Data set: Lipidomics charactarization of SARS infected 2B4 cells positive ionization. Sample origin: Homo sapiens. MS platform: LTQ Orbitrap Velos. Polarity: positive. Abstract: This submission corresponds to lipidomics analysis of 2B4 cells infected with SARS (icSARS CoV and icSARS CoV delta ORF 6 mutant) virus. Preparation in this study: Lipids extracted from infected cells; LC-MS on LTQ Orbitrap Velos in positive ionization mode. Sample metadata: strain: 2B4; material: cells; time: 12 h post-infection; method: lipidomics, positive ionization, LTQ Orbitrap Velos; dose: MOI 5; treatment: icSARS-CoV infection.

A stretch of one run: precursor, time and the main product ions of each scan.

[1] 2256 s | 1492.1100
major (above 30% of base peak)	732.5715	733.5771	734.5812	758.6070	759.5853	760.5775
moderate (5-30%)	746.5833	747.5532	748.6477	772.6185	773.6217	774.6047	916.6575	1433.1449
minor (below 5%)	757.9829	915.7998	917.6610	942.6711	943.7501

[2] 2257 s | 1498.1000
major (above 30% of base peak)	732.5754	733.5765	734.5842	764.6013	765.6039	766.5939
moderate (5-30%)	706.6577	746.6161	747.6675	748.5978	778.6321	779.5814	780.6133	792.6614	915.5735	916.7633	917.7162	1439.1013
minor (below 5%)	794.6323	795.7400	949.7468	978.7789

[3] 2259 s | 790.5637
major (above 30% of base peak)	183.9952	605.5455
moderate (5-30%)	649.5175
minor (below 5%)	524.3851

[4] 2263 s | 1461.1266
major (above 30% of base peak)	703.5709	758.5613	941.6426
moderate (5-30%)	717.6616	729.6719	732.6002	772.5781	915.6621
minor (below 5%)	685.5475	704.3973	728.6174	754.6073	755.6162	759.5547	861.7174	886.7883	1402.1353

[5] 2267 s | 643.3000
major (above 30% of base peak)	267.2407	626.2361
moderate (5-30%)	268.2542	269.2261	340.0519	342.0627
minor (below 5%)	249.2444	341.0852	624.5923

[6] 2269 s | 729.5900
major (above 30% of base peak)	184.0012	670.4633
moderate (5-30%)	588.5514	711.6113
minor (below 5%)	546.4733	669.5201	671.1815

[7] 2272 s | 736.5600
major (above 30% of base peak)	184.0267	185.0162	186.0113
moderate (5-30%)	187.0102	595.5295
minor (below 5%)	188.0041	677.5195	718.5867

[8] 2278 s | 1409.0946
major (above 30% of base peak)	678.5613	703.5968	704.6110	706.5888	707.5897	732.5869	889.6582	890.6375
moderate (5-30%)	692.6393	720.6514	721.6790	746.7092	915.6884	1351.0773
minor (below 5%)	677.5791	679.2462	705.6614	717.7328	718.6918	733.6993	810.7883

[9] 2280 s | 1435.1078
major (above 30% of base peak)	703.5913	732.5544	915.6304
moderate (5-30%)	746.5947
minor (below 5%)	685.5634	717.7102	733.4240

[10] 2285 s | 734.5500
major (above 30% of base peak)	184.0277
moderate (5-30%)	185.0235	186.0209

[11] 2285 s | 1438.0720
major (above 30% of base peak)	706.5360	732.5885
moderate (5-30%)	720.5980	746.5844	915.6932	1379.1321
minor (below 5%)	707.4171	733.6230	889.7190	916.6785	917.7592

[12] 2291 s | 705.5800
major (above 30% of base peak)	184.0497
moderate (5-30%)	185.0298	185.9966	687.6500

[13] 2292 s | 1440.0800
major (above 30% of base peak)	706.5388	707.5543	708.5664	732.5701	733.5663	734.5941
moderate (5-30%)	720.5966	721.5720	722.6227	746.6760	747.5974	748.5980	916.6965	917.7000	1381.1440
minor (below 5%)	889.7129	890.7058	891.6320	915.6631

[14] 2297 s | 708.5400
major (above 30% of base peak)	183.9946	185.0014
moderate (5-30%)	185.9885
minor (below 5%)	652.4265

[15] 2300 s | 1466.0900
major (above 30% of base peak)	732.5819	733.5795	734.5990
moderate (5-30%)	746.6097	747.5880	748.5778	916.7153	1407.1182
minor (below 5%)	707.5671	759.6730	760.7004	915.7819	917.6060

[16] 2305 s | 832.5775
major (above 30% of base peak)	184.0178
moderate (5-30%)	772.5357	773.5546
minor (below 5%)	184.8399	633.6884	647.6415	648.5493	649.5847	771.5890

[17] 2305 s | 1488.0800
major (above 30% of base peak)	706.5740	782.6251
moderate (5-30%)	720.5923	756.5891	783.6463	796.6238	965.6614	1429.0818
minor (below 5%)	705.6255	732.6034	784.5766	889.5588	966.7863	967.7053	968.7039

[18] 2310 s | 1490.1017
major (above 30% of base peak)	732.5779	758.6105
moderate (5-30%)	746.6221	772.6396	915.7312	941.7068	1431.0992
minor (below 5%)	706.5908	707.5634	733.2374	782.5923	783.7288	784.6047

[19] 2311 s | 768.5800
major (above 30% of base peak)	184.0047
moderate (5-30%)	184.9943	186.0094	627.5626
minor (below 5%)	625.5405	626.5453	709.4874

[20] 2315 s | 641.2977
major (above 30% of base peak)	267.2412	624.2451
moderate (5-30%)	339.9864
minor (below 5%)	249.2219

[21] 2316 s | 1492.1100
major (above 30% of base peak)	732.5956	733.5966	734.5914	758.6113	759.6128	760.6078
moderate (5-30%)	746.6080	747.6323	748.6498	772.6319	773.6487	774.6163	942.6974	1433.1881
minor (below 5%)	915.6741	916.7430	917.7107	941.6807	943.7487

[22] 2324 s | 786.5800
major (above 30% of base peak)	184.0723
moderate (5-30%)	185.0760	186.0767
minor (below 5%)	124.9991	645.4815

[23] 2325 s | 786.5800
major (above 30% of base peak)	183.9826
moderate (5-30%)	184.9873	185.9958	645.4930	743.4401
minor (below 5%)	601.5834	727.4780

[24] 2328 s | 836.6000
major (above 30% of base peak)	184.0170
moderate (5-30%)	185.0067	651.5634
minor (below 5%)	186.0138

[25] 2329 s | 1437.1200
major (above 30% of base peak)	705.6306	732.5724	915.6487
moderate (5-30%)	733.7001	746.5923
minor (below 5%)	704.6332	719.7150	734.7180	835.7394	916.7241	917.7291

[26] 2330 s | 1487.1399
major (above 30% of base peak)	705.6324	782.6171	965.6692
moderate (5-30%)	783.6134	784.6276	796.6073	966.6692	967.6814
minor (below 5%)	703.5479	704.6116	719.6064	729.6446	758.6496	885.7438

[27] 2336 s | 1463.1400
major (above 30% of base peak)	705.6053	758.5983	941.6704
moderate (5-30%)	772.6704
minor (below 5%)	704.7527	719.6847	759.5543	888.7498	942.7069

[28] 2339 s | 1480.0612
major (above 30% of base peak)	720.6963	721.6774	722.6437	723.6933	759.7399	760.6942
moderate (5-30%)	732.4248	734.7089	735.5848	736.6874	747.7555	748.5975	758.6754	761.7227	773.9003	774.6404	775.6139	776.7253	882.5463	905.6613	906.6237	1422.1580

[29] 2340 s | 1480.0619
major (above 30% of base peak)	720.5832	721.5894	722.5908	758.6219	759.6180	760.6337
moderate (5-30%)	732.7068	733.7043	734.7681	735.7015	736.6475	746.9361	747.7421	748.6487	773.7085	774.6813	845.7028	904.7692	943.0205	1421.0183
minor (below 5%)	772.6520	806.7990

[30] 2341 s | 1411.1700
major (above 30% of base peak)	705.6246	706.6147	888.7285	889.6670
moderate (5-30%)	720.6150
minor (below 5%)	704.7600	707.5663	719.6349	890.3915

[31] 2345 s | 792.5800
major (above 30% of base peak)	184.0128	651.5383
moderate (5-30%)	607.5817	649.5550	650.5808
minor (below 5%)	652.2399

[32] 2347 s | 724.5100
major (above 30% of base peak)	360.2256	364.2379	365.2292	366.2333	706.5178
moderate (5-30%)	359.2223	361.2276	583.5193	668.3809

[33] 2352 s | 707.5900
major (above 30% of base peak)	184.0512
moderate (5-30%)	185.0441	186.0424	689.6321

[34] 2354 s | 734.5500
major (above 30% of base peak)	183.9977
moderate (5-30%)	184.9943	185.9852
minor (below 5%)	350.2307

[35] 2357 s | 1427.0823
major (above 30% of base peak)	706.7128	707.7152	720.6311	721.7128	903.7412	904.7758	905.6487
moderate (5-30%)	705.7964	722.5789	723.5419	734.6060	735.6899	906.6072	1368.2061
minor (below 5%)	668.8169	719.6897	845.6393	889.6245

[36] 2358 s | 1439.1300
major (above 30% of base peak)	705.6143	706.6176	707.5947	732.5758	733.5785	734.5591	915.6411	916.6658	917.6622
moderate (5-30%)	720.7072	747.6264	748.6516	1380.1558
minor (below 5%)	719.6295	721.6170	735.2786	746.6812	836.7098	857.6935	889.7338	890.7700	918.4355

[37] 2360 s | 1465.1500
major (above 30% of base peak)	705.6663	706.6410	707.6339	758.6250	759.6241	760.6292	942.7002	943.6837
moderate (5-30%)	720.6555	732.5958	733.6115	773.6541	774.7183	941.6858	1406.1299
minor (below 5%)	719.6923	721.7310	746.6805	747.6830	772.6675	889.7130	890.7750

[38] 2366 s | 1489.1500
major (above 30% of base peak)	705.6064	784.6175	967.6844
moderate (5-30%)	706.5905	782.5459	783.6005	798.6460	966.7561
minor (below 5%)	704.8575	707.6038	719.6108	785.7206	887.8693	965.6921	968.7460

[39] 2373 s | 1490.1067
major (above 30% of base peak)	706.6579	732.5627	733.5585	758.5957	759.6018	785.6259
moderate (5-30%)	705.6075	707.5885	734.3386	746.5706	747.5746	772.6449	773.6812	784.5897	786.6252	799.7124	942.7859	967.7141	968.6930	969.6992	1432.1713
minor (below 5%)	916.7334

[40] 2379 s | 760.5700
major (above 30% of base peak)	184.0119
moderate (5-30%)	184.9993	186.0036

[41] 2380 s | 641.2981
major (above 30% of base peak)	267.2255	624.1954
moderate (5-30%)	339.9467	585.4497
minor (below 5%)	249.2911	584.4038	622.7721

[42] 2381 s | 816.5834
major (above 30% of base peak)	183.9981
moderate (5-30%)	550.3228	631.5840	675.5833
minor (below 5%)	506.4249

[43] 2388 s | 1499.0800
major (above 30% of base peak)	691.5894	708.6093	732.5593	733.6773	740.6345	741.6796	758.6497	766.5554	767.6957	782.7141	792.6145	793.6298	808.7996	809.7389	965.6750
moderate (5-30%)	690.6355	707.6747	759.5410	781.6973	783.6562	794.6240	1440.1910

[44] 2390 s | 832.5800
major (above 30% of base peak)	184.0097
moderate (5-30%)	633.6219	647.6454	772.5353	773.5021
minor (below 5%)	550.4150	649.5795	774.5396

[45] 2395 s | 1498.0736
major (above 30% of base peak)	690.6085	707.5848	732.6507	740.5707	758.5922	766.5922	791.5679	792.6921	808.5869
moderate (5-30%)	704.7259	706.6743	708.6063	716.6859	746.6214	780.6542	782.6999	784.6818	790.6561	941.9148	976.8796	991.7467	1439.1104

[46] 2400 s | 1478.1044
major (above 30% of base peak)	720.5608	732.5616	746.5800	758.6041
moderate (5-30%)	734.6407	760.5893	772.5944	941.6411	1419.0854
minor (below 5%)	721.2400	759.5634	903.6763

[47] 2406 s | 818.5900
major (above 30% of base peak)	184.0051
moderate (5-30%)	184.9996	551.3576	552.3317	633.6031	759.6087
minor (below 5%)	186.0036	550.3643	677.5751	800.6819

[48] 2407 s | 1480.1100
major (above 30% of base peak)	690.5687	720.5813	721.6020	722.6056	732.5834	733.6294	734.5947	746.6106	747.6240	748.6207	758.5873	759.6193	760.6235	790.6058
moderate (5-30%)	704.6677	735.6969	736.7193	761.6505	773.6198	774.6982	804.7114	1421.0847

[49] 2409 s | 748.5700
major (above 30% of base peak)	184.0328	390.2623
moderate (5-30%)	185.0027	186.0198	359.2583	364.2605	388.2429	730.5255
minor (below 5%)	361.2148	362.3123	607.5414

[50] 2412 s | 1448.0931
major (above 30% of base peak)	690.5696	758.5873
moderate (5-30%)	704.5815	716.6681	732.5657	772.6348	941.7219	1389.0685
minor (below 5%)	746.6015	759.2219	873.7087

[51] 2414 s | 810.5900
major (above 30% of base peak)	184.0300
moderate (5-30%)	185.0107
minor (below 5%)	186.0032	528.3190	625.5723

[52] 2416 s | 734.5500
major (above 30% of base peak)	184.0353
moderate (5-30%)	185.0122	186.0117
minor (below 5%)	350.2222

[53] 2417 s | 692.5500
major (above 30% of base peak)	184.0099
moderate (5-30%)	184.9947	185.9934	636.4318
minor (below 5%)	233.1283	234.1366	451.3127	452.3015	551.5076	635.5319

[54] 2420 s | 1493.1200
major (above 30% of base peak)	746.5912	747.5895
moderate (5-30%)	760.5999	761.6062	930.6729	1434.1174
minor (below 5%)	720.6729	721.6427	733.6528	734.6428	735.6718	748.5074	759.6814	772.6008	773.6810	929.7028

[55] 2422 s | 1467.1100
major (above 30% of base peak)	720.6112	721.6074	746.6184	747.6251
moderate (5-30%)	734.6342	735.6672	760.6499	761.7104	904.7639	929.7449	930.7959	1408.2185
minor (below 5%)	707.6827	708.6844	722.5597	732.7768	733.6626	748.8307	759.6793	903.6726

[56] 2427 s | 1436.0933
major (above 30% of base peak)	690.5559	746.5986
moderate (5-30%)	704.6045	716.5977	720.6453	760.6066	929.6248	1377.0354
minor (below 5%)	873.6482

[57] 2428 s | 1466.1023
major (above 30% of base peak)	720.5680	746.5757
moderate (5-30%)	733.5908	734.5638	760.6018	929.7042	1407.1283
minor (below 5%)	706.6123	707.6213	732.6802	747.5325	758.6923	759.6783	903.6760

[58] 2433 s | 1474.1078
major (above 30% of base peak)	690.5568	716.5657	758.5885	784.5995
moderate (5-30%)	704.5750	772.6433	798.5961	967.7747	1415.0590
minor (below 5%)	691.5925	692.6246	730.6095	732.6791	742.5734	782.5603	783.5884	873.6615	899.6698	941.7531

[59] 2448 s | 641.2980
major (above 30% of base peak)	267.2282	585.4153	624.1795
moderate (5-30%)	339.9771	529.3480
minor (below 5%)	249.1905	303.2170	584.2773	622.7607

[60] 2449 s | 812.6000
major (above 30% of base peak)	184.0324
moderate (5-30%)	185.0160	186.0061	627.5472	753.5321
minor (below 5%)	671.5109	769.5593

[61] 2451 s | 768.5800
major (above 30% of base peak)	184.0054	627.5601	709.5065
moderate (5-30%)	184.9835	186.0288	527.3608	585.5167	625.5475	626.5646
minor (below 5%)	526.3450	528.3442

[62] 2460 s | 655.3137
major (above 30% of base peak)	281.2299	638.2055
moderate (5-30%)	263.2155	339.9631	509.5012	599.3683
minor (below 5%)	341.2934	531.5195	636.6927	639.0076

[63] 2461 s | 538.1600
major (above 30% of base peak)	505.1170	521.1095
moderate (5-30%)	281.0163	282.0202	283.0065	520.0787
minor (below 5%)	504.2035	521.7097
